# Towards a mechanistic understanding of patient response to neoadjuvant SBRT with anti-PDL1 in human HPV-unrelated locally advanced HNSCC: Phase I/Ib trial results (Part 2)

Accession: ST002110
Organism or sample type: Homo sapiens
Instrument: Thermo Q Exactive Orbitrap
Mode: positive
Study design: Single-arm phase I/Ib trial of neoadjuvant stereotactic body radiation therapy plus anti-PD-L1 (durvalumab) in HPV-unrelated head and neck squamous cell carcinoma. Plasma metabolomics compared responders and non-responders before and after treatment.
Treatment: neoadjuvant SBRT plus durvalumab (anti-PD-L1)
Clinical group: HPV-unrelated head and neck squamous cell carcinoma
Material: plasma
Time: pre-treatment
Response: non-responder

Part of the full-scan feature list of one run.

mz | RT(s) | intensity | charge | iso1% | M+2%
754.535 | 173 | 4.7e3 | - | - | -
769.558 | 173 | 4.5e3 | - | - | -
772.076 | 173 | 2.6e3 | - | - | -
752.522 | 173 | 2.4e3 | - | - | -
736.575 | 173 | 2.2e3 | - | - | -
767.542 | 173 | 1.8e3 | - | - | -
333.334 | 173 | 1.7e3 | - | - | -
747.608 | 173 | 1.6e3 | - | - | -
779.604 | 173 | 1.5e3 | - | - | -
167.999 | 173 | 1.4e3 | - | - | -
81.045 | 174 | 5.7e4 | - | - | -
140.082 | 174 | 4.1e4 | - | - | -
282.279 | 174 | 1.7e4 | 1 | 16 | -
179.093 | 174 | 9.2e3 | - | - | -
71.060 | 174 | 7.0e3 | - | - | -
96.922 | 174 | 5.9e3 | - | - | -
819.572 | 174 | 2.2e3 | - | - | -
261.131 | 174 | 2.1e3 | - | - | -
87.092 | 174 | 1.9e3 | - | - | -
188.978 | 174 | 1.6e3 | - | - | -
104.107 | 174 | 1.7e4 | - | - | -
754.061 | 175 | 2.8e3 | 1 | 57 | -
179.064 | 175 | 1.5e3 | - | - | -
214.180 | 175 | 1.4e3 | - | - | -
121.023 | 175 | 1.3e3 | - | - | -
775.545 | 175 | 1.3e3 | - | - | -
494.323 | 175 | 3.5e4 | 1 | 32 | -
516.305 | 175 | 9.9e3 | 1 | 27 | -
508.376 | 175 | 3.9e3 | - | - | -
438.297 | 175 | 2.7e3 | - | - | -
839.512 | 175 | 2.5e3 | - | - | -
820.580 | 175 | 2.5e3 | - | - | -
140.991 | 175 | 2.2e3 | - | - | -
768.074 | 175 | 2.1e3 | - | - | -
718.574 | 175 | 2.0e3 | - | - | -
741.530 | 175 | 1.6e3 | - | - | -
198.017 | 176 | 1.4e3 | - | - | -
628.499 | 176 | 2.2e3 | - | - | -
756.078 | 176 | 1.7e3 | - | - | -
182.018 | 176 | 1.3e3 | - | - | -
148.935 | 176 | 1.2e3 | - | - | -
93.057 | 177 | 1.5e3 | - | - | -
137.096 | 177 | 1.1e3 | - | - | -
808.075 | 177 | 1.6e3 | - | - | -
226.180 | 178 | 7.2e3 | - | - | -
354.336 | 178 | 3.4e3 | - | - | -
400.764 | 178 | 1.4e3 | - | - | -
761.588 | 178 | 1.4e5 | - | - | -
103.955 | 178 | 8.6e4 | - | - | -
81.045 | 178 | 6.4e4 | - | - | -
140.082 | 178 | 5.2e4 | - | - | -
105.953 | 178 | 3.6e4 | - | - | -
725.556 | 178 | 2.8e4 | 1 | 47 | -
84.057 | 178 | 1.4e4 | - | - | -
71.060 | 178 | 1.4e4 | - | - | -
794.605 | 178 | 1.3e4 | - | - | -
163.098 | 178 | 1.2e4 | - | - | -
98.071 | 178 | 1.1e4 | - | - | -
796.583 | 178 | 8.7e3 | - | - | -
735.572 | 178 | 7.7e3 | - | - | -
798.540 | 178 | 6.9e3 | 1 | 43 | -
768.552 | 178 | 6.1e3 | - | - | -
790.621 | 178 | 5.4e3 | - | - | -
771.573 | 178 | 4.7e3 | - | - | -
540.447 | 178 | 4.2e3 | - | - | -
103.050 | 178 | 3.7e3 | - | - | -
790.570 | 178 | 3.5e3 | - | - | -
109.076 | 178 | 3.5e3 | - | - | -
336.326 | 178 | 3.1e3 | - | - | -
866.539 | 178 | 3.0e3 | 1 | 55 | -
820.619 | 178 | 2.4e3 | - | - | -
755.539 | 178 | 2.4e3 | - | - | -
858.597 | 178 | 2.3e3 | - | - | -
793.592 | 178 | 2.2e3 | - | - | -
798.594 | 178 | 2.1e3 | - | - | -
129.066 | 178 | 1.9e3 | - | - | -
592.337 | 178 | 1.9e3 | - | - | -
151.123 | 178 | 1.8e3 | - | - | -
772.617 | 178 | 1.8e3 | - | - | -
215.125 | 178 | 1.7e3 | - | - | -
364.357 | 178 | 1.4e3 | - | - | -
756.553 | 179 | 3.2e4 | 1 | 41 | -
701.558 | 179 | 2.7e4 | 1 | 44 | -
705.581 | 179 | 1.8e4 | - | - | -
732.553 | 179 | 1.6e4 | - | - | -
768.588 | 179 | 9.6e3 | - | - | -
730.538 | 179 | 9.6e3 | - | - | -
570.354 | 179 | 9.2e3 | 1 | 28 | -
744.553 | 179 | 6.1e3 | - | - | -
796.620 | 179 | 6.1e3 | - | - | -
521.419 | 179 | 6.0e3 | - | - | -
744.589 | 179 | 5.6e3 | - | - | -
840.525 | 179 | 5.5e3 | 1 | 60 | -
452.394 | 179 | 4.9e3 | - | - | -
457.349 | 179 | 4.8e3 | - | - | -
496.420 | 179 | 4.3e3 | - | - | -
482.324 | 179 | 4.1e3 | - | - | -
836.669 | 179 | 3.1e3 | - | - | -
771.069 | 179 | 3.1e3 | - | - | -
724.544 | 179 | 2.8e3 | - | - | -
584.472 | 179 | 2.7e3 | - | - | -
809.084 | 179 | 2.6e3 | - | - | -
825.558 | 179 | 2.3e3 | - | - | -
829.554 | 179 | 2.1e3 | - | - | -
747.573 | 179 | 2.1e3 | - | - | -
742.062 | 179 | 2.0e3 | - | - | -
240.232 | 179 | 1.8e3 | - | - | -
256.263 | 179 | 1.8e3 | - | - | -
340.348 | 179 | 1.8e3 | - | - | -
767.543 | 179 | 1.7e3 | - | - | -
172.103 | 179 | 1.6e3 | - | - | -
767.068 | 179 | 1.3e3 | - | - | -
136.087 | 179 | 6.4e3 | - | - | -
161.082 | 179 | 5.4e3 | - | - | -
137.082 | 179 | 3.1e3 | - | - | -
781.052 | 179 | 2.5e3 | - | - | -
834.653 | 179 | 1.9e3 | - | - | -
150.103 | 179 | 1.9e3 | - | - | -
707.541 | 179 | 1.6e3 | - | - | -
218.978 | 179 | 1.5e3 | - | - | -
801.681 | 179 | 1.5e3 | - | - | -
408.368 | 180 | 5.4e3 | - | - | -
369.297 | 180 | 3.6e3 | - | - | -
771.608 | 180 | 2.7e3 | - | - | -
818.603 | 180 | 1.9e3 | - | - | -
226.035 | 180 | 1.6e3 | - | - | -
98.961 | 180 | 1.6e3 | - | - | -
164.143 | 180 | 1.2e3 | - | - | -
179.093 | 180 | 1.6e4 | - | - | -
200.093 | 180 | 2.1e3 | - | - | -
224.988 | 180 | 2.0e3 | - | - | -
226.159 | 180 | 1.7e3 | - | - | -
227.010 | 180 | 1.6e3 | - | - | -
195.157 | 181 | 1.6e3 | - | - | -
70.048 | 181 | 1.0e3 | - | - | -
152.047 | 181 | 2.3e3 | - | - | -
104.107 | 182 | 1.7e4 | - | - | -
228.196 | 182 | 1.4e4 | - | - | -
84.057 | 182 | 1.2e4 | - | - | -
469.388 | 182 | 1.1e4 | 1 | 32 | -
79.990 | 182 | 1.1e4 | - | - | -
122.924 | 182 | 9.2e3 | - | - | -
244.190 | 182 | 6.8e3 | - | - | -
112.896 | 182 | 5.4e3 | - | - | -
106.951 | 182 | 4.2e3 | - | - | -
123.941 | 182 | 3.5e3 | - | - | -
132.035 | 182 | 3.4e3 | - | - | -
103.095 | 182 | 3.3e3 | - | - | -
148.087 | 182 | 3.1e3 | - | - | -
163.001 | 182 | 2.5e3 | - | - | -
79.021 | 182 | 2.5e3 | - | - | -
254.247 | 182 | 2.2e3 | - | - | -
135.067 | 182 | 2.1e3 | - | - | -
154.097 | 182 | 2.1e3 | - | - | -
148.935 | 182 | 2.0e3 | - | - | -
125.107 | 182 | 1.4e3 | - | - | -
129.102 | 182 | 1.1e3 | - | - | -
80.948 | 182 | 7.5e4 | - | - | -
121.974 | 182 | 3.6e4 | - | - | -
102.066 | 182 | 3.1e4 | - | - | -
82.945 | 182 | 2.2e4 | - | - | -
138.906 | 182 | 5.6e3 | - | - | -
107.967 | 182 | 4.4e3 | - | - | -
102.055 | 182 | 3.9e3 | - | - | -
158.964 | 182 | 3.5e3 | - | - | -
179.933 | 182 | 3.5e3 | - | - | -
862.509 | 182 | 2.2e3 | - | - | -
181.930 | 182 | 1.9e3 | - | - | -
468.420 | 182 | 1.7e3 | - | - | -
155.154 | 182 | 1.7e3 | - | - | -
81.045 | 183 | 5.8e4 | - | - | -
99.055 | 183 | 1.7e4 | - | - | -
71.060 | 183 | 1.1e4 | - | - | -
98.071 | 183 | 9.0e3 | - | - | -
100.039 | 183 | 4.1e3 | - | - | -
364.342 | 183 | 2.2e3 | - | - | -
94.052 | 183 | 1.8e3 | - | - | -
188.978 | 183 | 1.3e3 | - | - | -
524.370 | 183 | 1.2e5 | 1 | 29 | 5
546.352 | 183 | 3.9e4 | 1 | 26 | -
105.953 | 183 | 3.4e4 | - | - | -
766.573 | 183 | 1.5e4 | - | - | -
723.540 | 183 | 5.2e3 | - | - | -
111.522 | 183 | 4.1e3 | - | - | -
742.572 | 183 | 3.8e3 | 2 | 63 | -
779.539 | 183 | 3.4e3 | - | - | -
562.327 | 183 | 3.0e3 | - | - | -
795.068 | 183 | 2.7e3 | - | - | -
741.529 | 183 | 2.0e3 | - | - | -
162.907 | 183 | 1.5e3 | - | - | -
130.050 | 183 | 1.4e3 | - | - | -
868.539 | 183 | 1.4e3 | - | - | -
604.311 | 184 | 3.1e3 | - | - | -
842.523 | 184 | 2.2e3 | - | - | -
490.289 | 184 | 1.1e3 | - | - | -
797.082 | 184 | 1.8e3 | - | - | -
784.076 | 185 | 2.7e3 | - | - | -
548.359 | 185 | 2.2e3 | - | - | -
137.025 | 185 | 1.3e3 | - | - | -
104.107 | 185 | 1.4e4 | - | - | -
